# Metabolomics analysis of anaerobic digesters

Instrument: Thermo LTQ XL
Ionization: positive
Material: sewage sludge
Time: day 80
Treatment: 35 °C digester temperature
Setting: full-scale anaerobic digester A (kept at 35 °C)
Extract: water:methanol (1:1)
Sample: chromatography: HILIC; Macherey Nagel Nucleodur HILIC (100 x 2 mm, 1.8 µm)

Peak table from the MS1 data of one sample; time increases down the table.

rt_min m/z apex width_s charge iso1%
17.19 163.968 2.5e4 118 - -
17.19 200.031 8.8e3 10 - -
17.21 325.072 1.8e4 5 - -
17.21 242.087 1.2e4 24 - -
17.21 164.140 1.1e4 16 - -
17.21 217.104 8.7e3 10 - -
17.21 330.897 7.9e3 14 - -
17.22 168.122 1.1e4 15 - -
17.22 60.057 1.1e4 24 - -
17.24 200.015 8.9e3 6 - -
17.24 139.987 8.4e3 21 - -
17.25 268.102 1.1e4 14 - -
17.27 105.042 1.5e4 7 - -
17.27 568.332 1.1e4 19 - -
17.28 326.067 1.3e4 35 - -
17.28 163.132 9.2e3 12 - -
17.29 165.965 1.5e4 8 - -
17.31 98.975 2.2e4 7 - -
17.31 325.072 1.4e4 17 - -
17.31 411.321 1.0e4 12 - -
17.31 98.000 9.7e3 10 - -
17.31 496.956 9.3e3 9 - -
17.31 109.076 9.0e3 26 - -
17.31 183.061 8.3e3 10 - -
17.31 59.053 7.6e3 13 - -
17.32 60.063 2.7e4 13 - -
17.34 104.106 1.0e4 14 - -
17.34 207.159 9.5e3 13 - -
17.34 143.994 8.8e3 9 - -
17.35 146.094 1.2e4 7 - -
17.35 286.120 1.0e4 6 - -
17.38 98.975 2.9e4 4 - -
17.38 77.071 1.8e4 4 - -
17.38 208.990 1.0e4 21 - -
17.38 286.107 9.5e3 4 - -
17.40 219.037 1.3e4 37 - -
17.40 243.287 1.2e4 13 - -
17.40 164.080 1.1e4 22 - -
17.40 124.087 9.9e3 10 - -
17.41 200.031 7.8e3 12 - -
17.43 104.992 2.1e4 7 - -
17.43 255.989 1.9e4 4 - -
17.43 83.060 9.5e3 26 - -
17.44 182.031 1.9e4 30 - -
17.44 96.921 1.5e4 15 - -
17.44 261.131 8.8e3 10 - -
17.44 277.104 8.7e3 20 - -
17.46 114.892 1.1e4 28 - -
17.46 277.477 9.5e3 7 - -
17.47 158.985 1.4e4 27 - -
17.49 200.018 1.8e4 32 - -
17.49 104.107 1.5e4 35 - -
17.49 155.154 1.4e4 36 - -
17.49 241.528 1.4e4 15 - -
17.49 286.120 1.2e4 16 - -
17.49 240.015 1.0e4 17 - -
17.49 199.180 8.4e3 33 - -
17.50 177.006 9.3e3 5 - -
17.50 199.001 8.0e3 10 - -
17.52 146.094 2.1e4 4 - -
17.52 153.090 1.7e4 20 - -
17.52 411.321 1.2e4 9 - -
17.52 157.998 7.7e3 5 - -
17.53 237.979 2.3e4 20 - -
17.53 568.331 1.3e4 8 - -
17.53 524.305 1.1e4 29 - -
17.53 330.336 9.7e3 10 - -
17.53 183.061 8.9e3 7 - -
17.53 159.999 8.6e3 12 - -
17.53 194.631 8.5e3 11 - -
17.55 165.109 1.9e5 19 - -
17.55 164.099 1.1e4 22 - -
17.56 200.019 2.1e4 23 - -
17.56 104.992 1.7e4 20 - -
17.56 80.993 1.4e4 29 - -
17.56 200.013 7.9e3 11 - -
17.58 164.121 1.1e4 22 - -
17.58 167.964 8.0e3 28 - -
17.59 198.950 1.7e4 12 - -
17.59 200.042 1.4e4 21 - -
17.59 139.991 1.3e4 57 - -
17.61 185.021 1.3e4 14 - -
17.61 325.073 1.3e4 22 - -
17.61 480.280 1.1e4 43 - -
17.61 165.116 8.8e3 7 - -
17.61 358.368 8.0e3 13 - -
17.61 107.055 7.7e3 7 - -
17.61 131.162 7.6e3 13 - -
17.62 150.094 1.1e4 15 - -
17.62 146.094 8.6e3 9 - -
17.64 164.106 5.1e4 17 - -
17.64 207.159 8.7e3 16 - -
17.64 158.000 8.1e3 21 - -
17.64 391.225 7.5e3 7 - -
17.65 98.975 2.4e4 6 - -
17.65 143.994 8.5e3 6 - -
17.67 568.332 8.7e3 5 - -
17.67 328.321 8.0e3 9 - -
17.67 277.104 7.9e3 5 - -
17.68 590.425 1.3e4 16 - -
